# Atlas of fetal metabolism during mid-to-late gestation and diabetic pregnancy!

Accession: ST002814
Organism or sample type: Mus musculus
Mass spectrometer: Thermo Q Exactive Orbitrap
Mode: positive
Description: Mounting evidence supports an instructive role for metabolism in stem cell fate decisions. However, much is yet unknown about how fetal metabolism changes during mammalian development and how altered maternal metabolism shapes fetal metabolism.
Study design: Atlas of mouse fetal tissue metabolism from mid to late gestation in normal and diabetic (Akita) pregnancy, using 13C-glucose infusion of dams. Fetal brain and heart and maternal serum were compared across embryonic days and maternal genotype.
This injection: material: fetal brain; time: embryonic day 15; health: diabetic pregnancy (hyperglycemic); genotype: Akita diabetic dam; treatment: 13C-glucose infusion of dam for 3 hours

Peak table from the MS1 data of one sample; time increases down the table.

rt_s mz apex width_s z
223 346.1594 1.8e4 39 -
223 156.0650 1.7e4 48 -
223 238.1794 1.7e4 67 -
223 246.0967 1.6e4 38 -
223 238.0701 1.6e4 13 -
223 350.1194 1.6e4 38 -
223 180.0440 1.2e4 19 -
226 144.0651 1.6e5 134 -
226 215.1384 1.2e5 19 -
226 256.1646 1.1e5 165 -
226 120.0654 7.2e4 32 -
226 200.0913 6.0e4 41 -
226 245.0944 5.3e4 51 -
226 258.1691 4.1e4 16 -
226 114.0981 4.1e4 16 -
226 128.0704 2.8e4 126 -
226 316.1605 2.5e4 128 -
226 164.0824 2.3e4 58 -
226 252.0890 2.3e4 32 -
226 137.0585 2.2e4 29 -
226 124.0391 1.9e4 61 -
226 246.1440 1.9e4 64 -
226 226.1064 1.2e4 42 -
229 333.1755 9.5e4 19 -
229 212.0628 8.9e4 51 -
229 210.1332 5.9e4 32 -
229 228.2678 5.4e4 38 -
229 300.2886 2.3e4 22 -
229 371.1661 2.2e4 16 -
229 365.2055 2.2e4 99 -
232 141.0654 1.9e5 38 -
232 192.0683 1.5e5 22 -
232 325.1526 1.2e5 28 -
232 115.0632 6.8e4 35 -
232 146.1171 6.4e4 44 -
232 227.1241 5.6e4 22 -
232 248.1688 5.0e4 193 -
232 136.0479 4.5e4 35 -
232 114.0704 3.8e4 28 -
232 302.3041 3.8e4 29 -
232 115.0865 2.9e4 16 -
232 208.0633 2.5e4 51 -
232 244.1171 2.4e4 118 -
232 114.0496 2.0e4 19 -
232 218.1736 1.3e4 32 -
232 110.0713 1.2e4 48 -
235 385.1954 1.8e5 25 1
235 166.1064 1.2e5 22 -
235 413.1221 1.1e5 44 1
235 326.1445 4.5e4 32 -
235 158.0956 2.6e4 44 -
235 297.1639 2.2e4 28 -
235 138.0544 2.1e4 41 -
235 254.1225 1.8e4 19 -
235 169.0854 1.3e4 44 -
235 325.1425 1.1e4 44 -
235 198.1229 1.0e4 26 -
239 331.1638 2.3e5 16 1
239 166.0796 2.3e5 22 -
239 166.0783 2.1e5 19 -
239 229.1538 1.9e5 44 1
239 404.2164 1.7e5 22 1
239 228.2314 1.6e5 41 1
239 212.0596 1.4e5 41 -
239 212.0838 1.1e5 137 -
239 212.0859 9.7e4 131 -
239 166.1148 9.0e4 22 -
239 103.0542 8.9e4 13 -
239 166.0563 8.4e4 25 -
239 210.0496 8.2e4 25 -
239 152.0372 7.0e4 35 -
239 333.1100 5.1e4 19 -
239 336.1905 4.3e4 22 -
239 355.0917 4.2e4 25 -
239 207.1124 4.0e4 19 -
239 152.0563 4.0e4 38 -
239 154.9897 3.2e4 121 -
239 180.0322 3.1e4 28 -
239 383.1797 3.0e4 22 -
239 212.1344 2.9e4 19 -
239 548.2943 2.9e4 19 -
239 327.1538 2.4e4 19 -
239 77.0383 2.4e4 12 -
239 198.0427 2.3e4 28 -
239 237.0861 2.3e4 13 -
239 447.3566 2.1e4 19 -
239 269.1485 2.0e4 19 -
239 410.1727 1.9e4 16 -
239 437.1680 1.8e4 19 -
239 652.3727 1.8e4 19 -
239 374.1041 1.5e4 38 -
242 167.0831 1.4e5 22 -
242 212.1293 1.3e5 25 -
242 212.1049 1.0e5 140 -
242 188.0675 9.3e4 22 -
242 149.0593 8.9e4 25 -
242 300.1736 8.5e4 35 -
242 114.0790 7.9e4 28 -
242 181.0522 7.3e4 38 -
242 212.1028 6.9e4 54 -
242 118.0650 6.3e4 22 -
242 131.0489 6.1e4 25 -
242 227.1381 5.8e4 41 -
242 114.0337 5.7e4 28 -
242 190.0857 5.4e4 25 -
242 215.0936 5.1e4 140 -
242 212.1079 3.5e4 51 -
242 316.1355 3.2e4 41 -
242 352.1223 3.2e4 38 -
242 357.1642 3.2e4 13 -
242 244.0625 2.9e4 22 -
242 173.0803 2.6e4 112 -
242 91.0538 2.5e4 28 -
242 107.0491 2.2e4 19 -
242 297.1437 2.1e4 22 -
242 517.2005 2.0e4 16 -
242 158.1387 1.9e4 28 -
242 174.1272 1.7e4 80 -
242 262.1922 1.7e4 35 -
242 421.1359 1.6e4 19 -
242 169.1330 1.6e4 99 -
242 158.1239 1.5e4 22 -
245 166.0646 1.3e5 25 1
245 313.1743 5.5e4 153 -
245 472.1798 4.6e4 19 -
245 330.0583 4.2e4 38 -
245 208.1174 4.1e4 32 -
245 212.0521 4.0e4 67 -
245 276.1430 3.0e4 32 -
245 203.1021 2.9e4 93 -
245 166.0529 2.9e4 22 -
245 380.1898 2.7e4 57 -
245 212.0737 2.6e4 35 -
245 148.1328 2.1e4 16 -
245 267.0576 2.1e4 25 -
245 149.0804 2.0e4 32 -
245 454.1174 2.0e4 12 -
245 624.2081 1.9e4 35 -
245 236.1120 1.6e4 86 -
245 331.1484 1.6e4 38 -
245 224.1273 1.5e4 99 -
245 278.1859 1.4e4 35 -
245 172.1093 1.3e4 22 -
245 288.1540 1.2e4 19 -
248 184.1172 6.8e4 28 -
248 478.1448 6.5e4 35 -
248 245.0760 6.1e4 28 -
248 113.0346 5.6e4 28 -
248 382.1990 5.5e4 48 -
248 164.0737 1.9e4 25 -
248 288.1179 1.5e4 16 -
251 252.1240 8.8e4 22 -
251 258.0801 7.7e4 22 -
251 159.0622 4.3e4 22 -
251 302.1584 4.0e4 16 -
251 189.0727 4.0e4 35 -
251 269.0733 3.5e4 35 -
251 253.1282 3.2e4 38 -
251 247.0914 3.1e4 25 -
251 255.1334 3.0e4 29 -
251 164.0370 2.9e4 22 -
251 251.1275 2.5e4 19 -
251 139.0975 2.4e4 19 -
251 329.0827 2.2e4 22 -
251 150.0758 2.1e4 25 -
251 167.0366 1.9e4 22 -
251 274.1750 1.8e4 44 -
251 257.0838 1.5e4 19 -
251 332.1438 1.4e4 25 -
254 119.0702 1.0e5 22 -
254 250.1036 6.9e4 23 -
254 254.1395 5.3e4 19 -
254 208.0980 4.0e4 19 -
254 298.1657 3.1e4 19 -
254 101.0599 2.4e4 19 -
254 194.0476 2.4e4 22 -
254 281.1390 2.1e4 13 -
254 227.1130 1.6e4 16 -
257 158.0807 1.1e5 38 -
257 307.1500 7.7e4 35 -
257 176.0912 7.5e4 67 -
257 137.0290 5.1e4 32 -
257 154.0719 4.7e4 22 -
257 601.3315 4.4e4 41 -
257 200.1275 4.2e4 47 -
257 362.1190 2.7e4 22 -
257 168.0870 2.4e4 26 -
257 275.1588 2.2e4 22 -
257 215.1020 2.2e4 102 -
257 212.0778 2.1e4 93 -
257 480.1602 1.9e4 25 -
257 479.1474 1.6e4 25 -
260 138.0425 1.5e5 26 -
260 200.2368 1.3e5 44 1
260 212.1267 1.3e5 32 -
260 212.0133 1.0e5 41 -
260 148.0962 7.3e4 35 -
260 268.1743 6.4e4 22 -
260 144.1197 5.2e4 26 -
260 144.0554 4.7e4 23 -
260 231.1071 4.5e4 32 -
260 324.1276 3.6e4 38 -
260 233.1123 3.3e4 44 -
260 212.1727 2.8e4 35 -
260 212.1109 2.6e4 77 -
260 180.1014 2.2e4 121 -
260 201.1228 1.9e4 45 -
260 104.0822 1.3e4 31 -
264 137.0270 1.0e5 22 -
264 137.0037 9.9e4 16 -
264 137.0397 7.6e4 19 -
264 267.1328 7.3e4 38 -
264 137.0885 7.1e4 29 -
264 168.0762 6.7e4 35 -
264 129.1021 4.3e4 19 -
264 144.0957 3.9e4 23 -
264 350.1429 3.6e4 29 -
264 212.1360 3.4e4 25 -
264 200.0539 2.9e4 29 -
264 362.0845 2.4e4 35 -
264 268.0239 2.4e4 13 -
264 271.1391 1.3e4 26 -
267 222.1067 1.8e5 32 -
267 85.0280 1.4e5 13 -
267 186.0867 1.3e5 35 -
267 198.0867 9.6e4 32 -
267 273.0832 6.9e4 29 -
267 269.1361 6.4e4 29 -
267 173.1279 6.1e4 41 -
267 176.0653 4.3e4 38 -
267 263.1672 4.1e4 35 -
267 161.0916 4.0e4 29 -
267 353.2006 3.6e4 22 -
267 136.0753 3.4e4 22 -
267 217.0675 3.2e4 29 -
267 438.1948 2.5e4 19 -
267 145.0986 2.4e4 19 -
267 178.0857 2.3e4 38 -
267 135.0663 1.9e4 124 -
267 412.2330 1.6e4 13 -
267 175.9982 1.5e4 19 -
270 350.1906 1.6e5 32 1
270 231.0732 1.4e5 25 -
270 345.1292 1.2e5 22 -
270 192.0648 9.5e4 29 -
270 197.0776 6.2e4 19 -
270 165.0857 5.8e4 22 -
270 364.1349 4.8e4 29 -
270 377.1163 4.5e4 19 -
270 420.1781 4.0e4 25 -
270 300.1197 3.5e4 35 -
270 311.0388 2.7e4 22 -
270 100.0758 2.4e4 78 -
270 131.1064 2.0e4 128 -
270 86.1052 1.4e4 19 -
273 295.0650 1.9e5 25 1
273 76.0761 1.9e5 32 -
273 200.1754 1.3e5 19 -
273 204.0804 1.2e5 34 -
273 145.0491 1.1e5 32 -
273 204.0981 8.6e4 22 -
273 190.0819 7.3e4 25 -
273 205.0923 7.1e4 25 -
273 244.0886 6.7e4 29 -
273 184.0573 5.7e4 19 -
273 322.1593 4.8e4 32 -
273 257.0524 4.6e4 29 -
273 371.2353 4.6e4 32 -
273 132.0890 4.4e4 29 -
273 144.1477 4.0e4 19 -
273 237.1954 3.6e4 234 -
273 373.1622 3.1e4 16 -
273 210.0783 3.0e4 29 -
273 370.1137 2.8e4 25 -
273 146.1647 2.2e4 35 -
273 452.1655 2.2e4 16 -
273 162.0977 2.1e4 13 -
277 205.1206 2.3e5 32 -
277 204.0824 2.0e5 22 -
277 85.0280 2.0e5 22 -
277 204.1095 2.0e5 38 -
277 187.1072 1.3e5 32 -
277 132.0806 1.1e5 56 -
277 102.0663 1.0e5 32 -
277 204.1026 9.5e4 38 -
277 132.0949 8.6e4 44 -
277 122.0688 7.3e4 34 -
277 413.1395 5.9e4 35 -
277 205.1156 5.1e4 25 -
277 206.0885 4.2e4 22 -
277 137.0652 4.2e4 32 -
277 342.3100 3.1e4 19 -
280 132.1057 1.9e5 44 -
280 130.0496 1.9e5 47 -
280 206.0959 1.1e5 32 -
280 121.0571 4.2e4 22 -
283 132.1068 2.4e5 41 -
283 204.1352 2.4e5 28 -
283 370.2322 2.1e5 41 -
283 320.1803 1.7e5 25 1
283 204.1066 1.4e5 32 -
283 186.1119 1.2e5 34 -
283 204.1410 1.1e5 34 -
283 132.1083 1.1e5 38 -
283 202.1181 7.9e4 40 -
283 514.3103 7.0e4 28 -
283 132.0933 6.2e4 29 -
283 334.0916 5.2e4 28 -
283 100.1114 4.0e4 35 -
283 318.1302 3.5e4 15 -
283 121.0364 3.5e4 22 -
283 212.1305 3.4e4 19 -
283 121.0873 2.7e4 31 -
286 312.1098 1.0e5 41 1
286 206.0487 8.4e4 25 -
286 217.1173 6.8e4 44 -
286 205.0464 5.4e4 19 -
286 102.0906 5.4e4 28 -
286 194.1380 3.0e4 156 -
286 405.1567 2.3e4 22 -
286 434.0368 2.1e4 22 -
286 84.0811 1.7e4 28 -
289 118.0803 2.3e5 25 -
289 211.0681 2.1e5 28 -
289 150.0365 1.7e5 13 -
289 150.0512 1.7e5 13 -
289 204.1614 1.6e5 35 -
289 118.0932 1.5e5 28 -
289 204.1380 1.1e5 32 -
289 321.2005 6.7e4 22 -
289 172.0598 5.9e4 34 -
289 132.1120 5.6e4 25 -
289 132.1107 5.6e4 47 -
289 132.0914 5.4e4 44 -
289 368.1469 5.1e4 22 -
289 193.1541 4.9e4 19 -
289 172.0397 4.2e4 13 -
289 214.1258 4.0e4 74 -
289 227.0419 3.8e4 22 -
289 159.0759 2.6e4 40 -
292 151.0574 1.8e5 25 -
292 193.0942 1.3e5 73 -
292 338.1365 1.2e5 22 -
292 176.1388 6.5e4 34 -
292 392.1466 6.0e4 37 -
292 388.1883 6.0e4 31 -
292 194.0218 5.5e4 19 -
292 251.1583 4.4e4 31 -
292 106.0863 3.3e4 94 -
295 118.0946 2.3e5 19 -
295 118.0763 1.8e5 22 -
295 235.1643 1.8e5 28 -
295 118.0785 1.8e5 25 -
295 150.0517 1.8e5 18 -
295 280.1379 1.7e5 37 1
295 132.1428 1.4e5 28 -
295 341.1342 1.3e5 22 -
295 307.0426 1.3e5 22 -
295 400.1812 8.7e4 28 -
295 151.0547 6.7e4 28 -
295 227.0630 6.6e4 25 -
295 150.0706 5.5e4 15 -
295 175.1072 2.1e4 25 -
298 150.0379 2.1e5 28 -
298 243.0521 1.8e5 16 -
298 150.0786 1.6e5 24 -
298 418.1373 1.3e5 22 1
298 119.0160 1.2e5 24 -
298 118.0656 8.4e4 37 -
298 218.1128 6.5e4 46 -
298 286.1579 4.4e4 40 -
298 249.0601 4.3e4 15 -
298 354.1465 3.6e4 18 -
298 252.1617 3.4e4 22 -
301 150.1078 1.4e5 28 -
301 150.0104 1.3e5 28 -
301 118.1059 1.2e5 19 -
301 136.0422 1.0e5 24 -
301 114.0549 7.5e4 31 -
301 375.2011 6.7e4 18 -
301 205.1055 6.2e4 21 -
301 205.1739 5.8e4 28 -
301 150.0317 5.7e4 25 -
301 176.1276 5.5e4 34 -
301 102.0551 5.1e4 37 -
301 393.1751 4.0e4 16 -
301 288.1904 3.6e4 31 -
301 336.1910 2.7e4 19 -
304 159.0912 8.8e4 31 -
304 132.0652 8.8e4 37 -
304 372.1496 7.0e4 28 -
304 308.1590 5.2e4 21 -
304 212.0105 5.1e4 34 -
304 336.1752 4.8e4 18 -
304 106.0499 4.8e4 24 -
304 443.2269 4.6e4 21 -
304 129.0657 4.4e4 21 -
304 367.1482 4.4e4 28 -
304 316.1606 3.6e4 31 -
304 420.1958 3.3e4 49 -
